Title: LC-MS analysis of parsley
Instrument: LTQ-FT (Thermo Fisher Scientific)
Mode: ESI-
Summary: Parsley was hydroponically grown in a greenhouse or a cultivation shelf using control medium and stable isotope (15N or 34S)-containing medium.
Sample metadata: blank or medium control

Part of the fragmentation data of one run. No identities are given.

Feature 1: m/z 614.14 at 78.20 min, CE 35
231.31 | 19; 303.18 | 10; 396.99 | 8; 443.17 | 32; 540.82 | 62; 567.95 | 100; 569.23 | 22; 570.21 | 22; 570.96 | 9; 572.12 | 25; 576.11 | 17; 580.36 | 18; 595.15 | 95; 596.64 | 76

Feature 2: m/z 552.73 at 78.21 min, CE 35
201.77 | 8; 203.84 | 25; 221.81 | 100; 353.98 | 9; 456.26 | 76; 457.41 | 19; 506.29 | 24; 507.29 | 14; 514.10 | 27; 516.36 | 33; 517.14 | 15; 525.31 | 8; 534.40 | 17; 535.36 | 25

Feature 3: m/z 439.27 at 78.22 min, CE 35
240.96 | 16; 255.34 | 34; 295.18 | 13; 376.49 | 20; 382.94 | 18; 391.08 | 12; 393.24 | 100; 395.50 | 18; 396.25 | 14; 403.32 | 31; 404.35 | 13; 419.33 | 19; 421.44 | 65; 439.35 | 16

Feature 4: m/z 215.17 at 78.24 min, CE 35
72.96 | 5; 93.11 | 25; 94.03 | 5; 94.69 | 27; 126.85 | 13; 129.17 | 6; 152.90 | 5; 169.12 | 73; 171.15 | 91; 185.03 | 26; 187.12 | 10; 197.17 | 100; 199.11 | 20; 214.86 | 14

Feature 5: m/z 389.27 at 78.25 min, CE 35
156.95 | 4; 233.13 | 3; 247.29 | 3; 261.25 | 12; 275.08 | 8; 289.29 | 11; 303.58 | 6; 315.04 | 4; 343.31 | 16; 345.11 | 5; 353.37 | 4; 371.31 | 100; 372.51 | 9; 373.43 | 13

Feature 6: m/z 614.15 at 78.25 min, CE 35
215.31 | 32; 282.94 | 49; 324.20 | 33; 518.50 | 31; 524.01 | 46; 539.45 | 65; 553.22 | 26; 569.71 | 32; 571.35 | 36; 578.75 | 47; 585.22 | 32; 595.10 | 92; 596.00 | 100; 597.14 | 40

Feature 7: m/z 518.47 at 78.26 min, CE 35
284.94 | 5; 430.21 | 7; 444.26 | 6; 446.29 | 37; 447.70 | 6; 455.19 | 11; 472.25 | 26; 472.86 | 10; 475.37 | 9; 480.32 | 13; 482.20 | 100; 483.29 | 35; 500.14 | 11; 501.38 | 21

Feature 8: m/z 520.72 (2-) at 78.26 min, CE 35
231.11 | 11; 252.13 | 19; 352.49 | 13; 392.04 | 15; 446.22 | 45; 474.32 | 86; 477.10 | 30; 482.16 | 71; 483.70 | 100; 484.37 | 90; 485.22 | 31; 502.70 | 30; 503.52 | 12; 504.59 | 20

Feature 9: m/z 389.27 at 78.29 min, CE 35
129.11 | 3; 205.16 | 3; 215.11 | 3; 233.13 | 6; 247.24 | 13; 261.16 | 12; 275.17 | 15; 289.40 | 13; 301.31 | 5; 304.90 | 3; 343.19 | 12; 371.29 | 100; 372.35 | 21; 373.47 | 10

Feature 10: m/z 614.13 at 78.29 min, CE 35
333.22 | 48; 424.21 | 38; 447.00 | 53; 523.21 | 40; 529.63 | 61; 553.33 | 41; 567.17 | 50; 569.25 | 34; 576.84 | 81; 577.91 | 100; 595.17 | 48; 596.27 | 93; 604.81 | 36; 606.30 | 67

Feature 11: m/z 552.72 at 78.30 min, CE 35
221.88 | 100; 454.31 | 12; 455.29 | 7; 456.32 | 91; 457.29 | 22; 492.93 | 5; 505.80 | 8; 506.52 | 12; 514.25 | 14; 516.10 | 36; 516.78 | 6; 535.28 | 14; 543.46 | 5; 544.13 | 9

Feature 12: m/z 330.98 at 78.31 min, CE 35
180.76 | 1; 234.80 | 2; 251.21 | 2; 269.48 | 2; 271.75 | 3; 285.09 | 6; 286.63 | 3; 295.38 | 1; 303.19 | 2; 311.09 | 2; 312.48 | 10; 313.42 | 100; 314.26 | 3; 315.11 | 2

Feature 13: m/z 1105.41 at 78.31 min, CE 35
779.26 | 29; 1031.94 | 20; 1042.96 | 63; 1045.10 | 21; 1059.04 | 62; 1086.98 | 23; 1105.68 | 100

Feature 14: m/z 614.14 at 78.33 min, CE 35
283.32 | 8; 347.52 | 5; 384.95 | 6; 531.91 | 14; 537.15 | 23; 546.23 | 8; 555.24 | 7; 567.86 | 52; 569.26 | 41; 570.55 | 19; 581.27 | 9; 588.55 | 21; 595.48 | 100; 596.55 | 26

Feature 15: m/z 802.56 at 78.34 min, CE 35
472.58 | 12; 656.18 | 8; 706.40 | 9; 713.82 | 27; 743.61 | 100; 746.67 | 11; 753.32 | 19; 757.29 | 38; 759.67 | 16; 765.10 | 9; 784.83 | 35; 786.23 | 43; 794.47 | 10; 800.33 | 19

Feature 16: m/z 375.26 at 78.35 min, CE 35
225.32 | 3; 235.03 | 6; 243.15 | 4; 253.58 | 3; 270.85 | 3; 273.31 | 4; 282.73 | 7; 297.42 | 3; 303.03 | 3; 329.07 | 15; 331.61 | 4; 339.34 | 9; 343.33 | 8; 357.36 | 100

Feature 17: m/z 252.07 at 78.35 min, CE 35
124.18 | 10; 137.95 | 15; 143.07 | 18; 158.14 | 6; 195.27 | 6; 196.05 | 4; 205.35 | 8; 207.03 | 15; 209.11 | 45; 210.33 | 7; 222.89 | 6; 234.18 | 16; 237.14 | 8; 252.19 | 100

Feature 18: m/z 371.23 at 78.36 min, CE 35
147.03 | 1; 175.88 | 1; 241.07 | 1; 271.15 | 2; 301.25 | 2; 311.36 | 2; 313.25 | 2; 325.06 | 4; 327.31 | 2; 329.48 | 1; 335.28 | 4; 341.41 | 2; 353.26 | 100; 355.19 | 8

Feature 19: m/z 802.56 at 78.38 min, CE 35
279.14 | 4; 384.60 | 3; 439.31 | 2; 453.38 | 2; 471.31 | 2; 516.27 | 3; 644.43 | 4; 742.56 | 100; 756.59 | 9; 759.67 | 7; 779.44 | 3; 784.24 | 5; 785.61 | 3; 787.41 | 3

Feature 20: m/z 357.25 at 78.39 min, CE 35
185.01 | 3; 229.16 | 4; 255.32 | 3; 257.20 | 4; 273.26 | 3; 283.18 | 3; 297.22 | 3; 299.28 | 7; 313.00 | 8; 315.44 | 3; 321.27 | 6; 323.33 | 15; 339.34 | 100; 341.34 | 17

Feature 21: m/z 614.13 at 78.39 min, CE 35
386.16 | 39; 495.72 | 31; 539.44 | 70; 545.55 | 53; 549.35 | 32; 553.33 | 35; 554.33 | 38; 555.82 | 91; 562.72 | 34; 564.68 | 51; 568.19 | 63; 575.06 | 74; 595.88 | 100; 603.58 | 31

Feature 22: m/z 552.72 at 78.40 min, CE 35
203.86 | 10; 219.88 | 11; 221.87 | 100; 447.23 | 12; 454.31 | 11; 456.32 | 55; 457.32 | 26; 465.21 | 11; 506.16 | 7; 507.16 | 14; 514.10 | 26; 515.83 | 27; 516.85 | 12; 535.26 | 7

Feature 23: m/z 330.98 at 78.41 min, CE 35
235.07 | 3; 241.10 | 2; 251.37 | 1; 269.12 | 2; 284.19 | 2; 285.05 | 11; 286.31 | 1; 295.51 | 1; 313.32 | 100

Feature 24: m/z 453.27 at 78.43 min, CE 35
200.76 | 1; 353.29 | 1; 407.39 | 100; 435.12 | 6; 439.18 | 2

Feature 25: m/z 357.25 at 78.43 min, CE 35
229.18 | 3; 241.27 | 3; 243.13 | 7; 257.06 | 4; 271.03 | 4; 285.20 | 5; 295.43 | 2; 299.21 | 4; 301.24 | 4; 313.35 | 3; 315.25 | 3; 323.23 | 16; 339.29 | 100; 341.37 | 8

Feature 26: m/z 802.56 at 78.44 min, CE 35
458.09 | 3; 471.39 | 3; 508.34 | 1; 738.16 | 4; 740.39 | 3; 742.60 | 100; 756.40 | 9; 784.06 | 5; 784.81 | 6; 787.39 | 2; 802.65 | 2

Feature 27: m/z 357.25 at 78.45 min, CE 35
270.21 | 1; 275.15 | 1; 312.74 | 2; 315.03 | 1; 324.39 | 2; 325.42 | 3; 340.28 | 5; 341.31 | 100; 342.04 | 1; 343.40 | 11

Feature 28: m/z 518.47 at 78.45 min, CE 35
405.15 | 15; 430.63 | 6; 444.28 | 7; 446.15 | 14; 472.29 | 22; 475.44 | 11; 480.07 | 6; 482.20 | 100; 483.20 | 20; 500.18 | 6; 501.23 | 7; 503.46 | 9; 512.02 | 8; 518.81 | 16

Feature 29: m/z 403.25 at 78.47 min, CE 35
341.30 | 30; 359.33 | 100; 369.33 | 1; 387.34 | 11; 388.18 | 1

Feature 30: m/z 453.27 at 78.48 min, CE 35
389.43 | 2; 407.38 | 100; 417.57 | 1; 418.36 | 1; 435.10 | 8

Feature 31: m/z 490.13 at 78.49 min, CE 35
262.16 | 1; 287.26 | 1; 415.38 | 1; 422.45 | 1; 425.39 | 1; 443.67 | 4; 444.44 | 2; 445.24 | 1; 454.24 | 100; 455.45 | 2; 459.99 | 2; 469.38 | 2; 472.09 | 2; 472.89 | 2

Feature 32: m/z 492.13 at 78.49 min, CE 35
303.39 | 2; 395.33 | 1; 407.07 | 3; 408.12 | 1; 413.54 | 2; 424.23 | 4; 445.48 | 25; 446.45 | 5; 448.10 | 4; 454.32 | 48; 455.36 | 13; 456.34 | 100; 473.23 | 2; 474.09 | 5

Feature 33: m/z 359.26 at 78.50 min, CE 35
245.11 | 3; 257.32 | 1; 263.37 | 1; 286.45 | 1; 291.07 | 1; 297.32 | 2; 316.09 | 1; 323.28 | 3; 325.30 | 2; 340.86 | 29; 341.47 | 100; 342.44 | 5; 343.42 | 7; 344.34 | 1

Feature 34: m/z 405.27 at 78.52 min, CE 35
341.47 | 23; 359.24 | 100; 360.38 | 1; 387.34 | 16

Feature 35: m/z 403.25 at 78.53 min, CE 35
291.30 | 3; 307.45 | 3; 313.66 | 2; 339.17 | 90; 340.02 | 2; 343.52 | 4; 357.19 | 100; 367.23 | 11; 369.17 | 5; 384.91 | 9; 385.53 | 20; 387.46 | 18; 389.12 | 3; 397.41 | 4

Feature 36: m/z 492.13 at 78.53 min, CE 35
200.93 | 2; 315.81 | 3; 424.45 | 2; 445.24 | 10; 446.23 | 8; 447.27 | 2; 450.06 | 3; 453.14 | 2; 454.27 | 52; 455.33 | 21; 456.28 | 100; 470.14 | 3; 473.38 | 2; 474.08 | 4

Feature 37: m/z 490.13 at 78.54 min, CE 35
200.95 | 1; 218.96 | 2; 416.34 | 1; 443.84 | 4; 444.50 | 4; 452.16 | 5; 453.05 | 1; 454.29 | 100; 463.22 | 3; 472.17 | 1

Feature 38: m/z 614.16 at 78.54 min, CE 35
517.73 | 51; 525.84 | 43; 539.54 | 30; 546.22 | 55; 549.97 | 21; 553.34 | 33; 567.47 | 67; 569.32 | 85; 570.42 | 47; 572.16 | 36; 594.11 | 20; 595.57 | 74; 596.42 | 68; 614.51 | 100

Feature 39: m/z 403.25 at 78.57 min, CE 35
149.24 | 2; 275.27 | 3; 321.49 | 2; 339.29 | 85; 341.45 | 2; 357.18 | 100; 357.82 | 2; 367.22 | 2; 383.26 | 2; 384.83 | 10; 385.49 | 22; 387.36 | 13; 395.15 | 4; 398.09 | 2

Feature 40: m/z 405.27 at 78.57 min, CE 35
311.00 | 8; 325.18 | 5; 329.42 | 7; 343.34 | 37; 361.10 | 17; 371.26 | 2; 387.37 | 2; 388.81 | 7; 389.41 | 100; 390.15 | 2

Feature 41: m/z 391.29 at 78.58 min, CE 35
173.16 | 2; 283.68 | 2; 295.30 | 2; 301.34 | 2; 317.10 | 1; 327.41 | 22; 331.36 | 6; 337.23 | 7; 341.31 | 1; 345.23 | 100; 348.37 | 1; 373.30 | 32; 374.53 | 2; 375.42 | 4

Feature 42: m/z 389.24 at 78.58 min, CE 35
205.12 | 7; 219.37 | 4; 247.21 | 15; 261.22 | 6; 275.24 | 15; 289.14 | 16; 303.32 | 7; 315.40 | 6; 343.11 | 19; 353.35 | 4; 371.33 | 100; 372.40 | 15; 373.49 | 9; 389.49 | 5

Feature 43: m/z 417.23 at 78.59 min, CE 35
289.83 | 12; 304.88 | 12; 339.52 | 9; 349.03 | 11; 353.29 | 76; 371.24 | 100; 372.73 | 8; 373.36 | 15; 381.08 | 10; 382.46 | 15; 398.38 | 24; 399.03 | 58; 399.81 | 33; 400.45 | 19

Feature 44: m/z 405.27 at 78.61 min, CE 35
293.05 | 2; 311.07 | 6; 325.42 | 2; 329.29 | 7; 339.13 | 1; 343.38 | 26; 345.16 | 3; 361.26 | 20; 363.08 | 3; 371.18 | 1; 389.37 | 100; 391.65 | 1; 392.92 | 1

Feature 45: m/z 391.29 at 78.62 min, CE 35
279.45 | 2; 291.46 | 7; 305.10 | 2; 317.77 | 2; 323.08 | 2; 324.05 | 2; 327.39 | 12; 337.24 | 4; 345.22 | 100; 347.07 | 2; 349.82 | 2; 371.13 | 3; 373.32 | 23; 375.29 | 3

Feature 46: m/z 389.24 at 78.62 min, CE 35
213.15 | 4; 219.24 | 8; 233.29 | 4; 247.19 | 13; 261.36 | 4; 275.22 | 8; 289.19 | 15; 303.10 | 9; 315.38 | 5; 343.30 | 13; 357.39 | 4; 371.29 | 100; 372.32 | 17; 373.50 | 13

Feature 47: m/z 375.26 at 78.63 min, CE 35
253.15 | 4; 271.18 | 3; 280.27 | 3; 287.09 | 4; 297.43 | 3; 303.24 | 9; 311.20 | 5; 321.14 | 7; 329.23 | 2; 331.17 | 10; 339.27 | 11; 341.41 | 7; 357.27 | 100; 359.31 | 3

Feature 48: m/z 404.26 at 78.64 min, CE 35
323.36 | 4; 340.39 | 39; 350.01 | 7; 357.09 | 4; 358.26 | 100; 359.14 | 6; 361.29 | 7; 368.01 | 20; 379.08 | 4; 384.27 | 9; 386.46 | 30; 387.52 | 8; 388.48 | 22; 398.17 | 4

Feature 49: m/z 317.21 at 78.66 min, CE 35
299.28 | 100; 301.23 | 4

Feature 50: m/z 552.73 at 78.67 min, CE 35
203.94 | 9; 221.86 | 57; 345.93 | 7; 418.36 | 5; 454.22 | 8; 456.30 | 100; 457.39 | 23; 506.46 | 7; 508.50 | 7; 514.21 | 24; 516.20 | 28; 517.41 | 10; 535.58 | 4; 543.66 | 4

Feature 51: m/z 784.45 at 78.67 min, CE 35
403.63 | 8; 439.21 | 7; 440.04 | 10; 454.26 | 100; 455.27 | 48; 691.22 | 3; 717.23 | 7; 749.67 | 15; 760.59 | 9; 767.31 | 17; 768.05 | 1; 771.62 | 2; 784.75 | 6

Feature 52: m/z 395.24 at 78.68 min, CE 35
249.17 | 4; 265.17 | 3; 309.50 | 2; 320.99 | 6; 331.07 | 100; 339.11 | 4; 349.29 | 2; 350.96 | 3; 351.56 | 5; 352.34 | 8; 359.24 | 6; 377.07 | 22; 378.13 | 7; 392.23 | 2

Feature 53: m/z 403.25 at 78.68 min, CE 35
172.21 | 11; 219.15 | 5; 260.12 | 8; 308.03 | 9; 318.43 | 5; 338.22 | 5; 340.26 | 31; 342.31 | 5; 358.21 | 100; 360.11 | 12; 361.48 | 6; 367.20 | 11; 386.13 | 51; 387.30 | 34

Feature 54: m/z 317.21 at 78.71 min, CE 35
270.95 | 1; 299.28 | 100; 301.30 | 2

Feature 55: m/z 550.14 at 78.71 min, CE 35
166.76 | 3; 177.72 | 4; 194.12 | 5; 201.85 | 15; 219.82 | 61; 380.46 | 3; 423.17 | 3; 454.36 | 100; 466.07 | 6; 502.99 | 3; 504.33 | 9; 507.05 | 13; 514.31 | 27; 531.80 | 6

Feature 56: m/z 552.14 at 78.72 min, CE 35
203.85 | 29; 219.98 | 5; 221.22 | 17; 221.89 | 75; 360.00 | 5; 415.84 | 6; 454.40 | 17; 456.19 | 100; 483.42 | 7; 484.18 | 7; 506.42 | 16; 514.20 | 16; 516.19 | 19; 534.06 | 29

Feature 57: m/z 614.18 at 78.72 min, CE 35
262.82 | 27; 454.91 | 40; 476.56 | 14; 541.73 | 23; 546.24 | 88; 548.80 | 49; 551.81 | 26; 567.30 | 38; 568.08 | 100; 576.49 | 24; 577.77 | 64; 596.00 | 81; 597.04 | 68; 600.79 | 24

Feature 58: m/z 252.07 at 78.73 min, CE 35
83.97 | 3; 151.87 | 17; 208.43 | 40; 209.25 | 16; 210.12 | 3; 214.91 | 3; 216.17 | 5; 223.18 | 5; 224.38 | 2; 233.10 | 20; 234.34 | 4; 235.39 | 9; 252.25 | 100

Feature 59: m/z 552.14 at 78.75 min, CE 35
203.88 | 15; 221.85 | 37; 397.44 | 3; 456.15 | 100; 482.99 | 7; 506.53 | 12; 508.18 | 7; 516.23 | 22; 531.83 | 7; 533.50 | 12; 534.40 | 6; 535.25 | 10; 543.41 | 4; 552.05 | 9

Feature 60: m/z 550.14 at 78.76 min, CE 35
201.77 | 18; 219.90 | 43; 433.26 | 3; 438.07 | 2; 454.30 | 100; 458.29 | 7; 479.19 | 3; 485.62 | 2; 503.52 | 9; 504.44 | 5; 512.22 | 4; 514.27 | 32; 532.51 | 11; 549.93 | 6
